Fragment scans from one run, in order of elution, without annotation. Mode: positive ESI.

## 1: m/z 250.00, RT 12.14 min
165.055 95
148.112 130
127.015 495
121.065 89
107.087 82
95.053 118
93.074 185
91.059 245
83.093 113
81.077 83
79.059 121
71.060 178
67.054 76
65.039 137
62.929 99
59.061 999
55.055 115
53.039 89

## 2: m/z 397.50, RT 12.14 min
340.259 50
322.249 61
177.112 35
149.023 41
133.086 88
128.954 77
114.091 149
96.085 77
91.059 39
89.066 86
87.050 41
79.059 60
71.086 39
69.070 80
69.034 30
59.061 999
57.070 34
55.055 45

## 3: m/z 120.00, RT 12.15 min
118.086 561
105.071 172
100.079 217
98.988 167
95.053 125
91.059 324
81.077 130
79.059 170
71.073 143
70.065 156
65.039 135
62.929 171
60.045 369
59.073 764
59.061 252
58.065 999
55.055 180
53.039 125

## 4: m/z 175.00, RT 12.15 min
140.991 127
138.993 276
135.044 79
119.049 85
118.086 159
98.988 423
98.979 95
93.074 142
91.059 143
89.077 452
83.093 415
72.044 999
71.060 94
65.039 83
62.929 152
59.061 151
58.065 90
55.055 373

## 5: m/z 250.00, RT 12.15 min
209.201 105
165.055 94
148.112 194
127.015 470
121.065 92
107.087 82
103.035 76
95.053 113
93.074 175
91.059 233
83.093 118
81.077 80
79.059 123
71.060 175
65.039 125
59.061 999
55.055 130
53.039 93

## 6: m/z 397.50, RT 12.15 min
340.259 57
322.249 64
177.112 48
149.023 51
133.086 119
128.953 84
114.091 162
96.085 84
91.059 45
89.066 127
87.050 49
79.059 68
71.086 44
69.070 77
67.054 32
59.061 999
57.070 36
55.055 45

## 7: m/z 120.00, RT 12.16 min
118.086 519
105.071 165
100.079 211
98.987 164
91.059 294
81.077 130
79.059 175
71.073 131
70.065 158
67.054 129
65.039 161
62.929 185
60.045 399
59.073 762
59.061 269
58.065 999
55.055 193
53.039 135

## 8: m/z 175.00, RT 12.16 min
171.149 85
140.991 112
138.993 230
135.044 83
119.049 100
118.086 184
98.988 404
98.979 100
93.074 148
91.059 158
89.077 442
83.093 420
72.044 999
71.060 106
62.929 156
59.061 167
58.065 97
55.055 363

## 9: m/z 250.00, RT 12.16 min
209.201 262
165.055 93
148.112 272
127.123 98
127.015 440
121.065 86
95.090 78
95.053 111
93.074 175
91.059 246
83.093 113
79.059 121
71.060 174
65.039 128
62.929 108
59.061 999
55.055 133
53.039 81

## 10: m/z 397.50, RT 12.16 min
340.259 45
322.249 49
177.112 57
149.023 45
133.086 128
128.954 75
114.091 150
96.085 80
91.059 44
89.066 130
87.050 46
79.059 66
73.028 31
71.086 38
69.070 78
59.061 999
57.070 32
55.055 47

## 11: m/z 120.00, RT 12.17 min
118.086 561
105.071 154
100.079 245
98.988 201
95.065 131
91.059 316
81.077 156
79.059 194
71.073 140
70.065 158
67.054 145
65.039 145
60.045 374
59.073 763
59.061 240
58.065 999
55.055 183
53.039 125

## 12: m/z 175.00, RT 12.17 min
140.991 113
138.993 291
119.049 101
118.086 202
98.988 410
98.979 109
93.074 128
91.059 175
89.077 432
83.093 440
72.044 999
71.060 112
65.039 102
64.927 109
62.929 256
59.061 193
58.065 110
55.055 395

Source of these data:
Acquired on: Q Exactive HF-X
Run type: standard
Extract: water (water-soluble organic compounds)
Material: retention time index standard mix
Title: MCOH LC-Orbitrap HRMS ESI+ WSOC Dataset
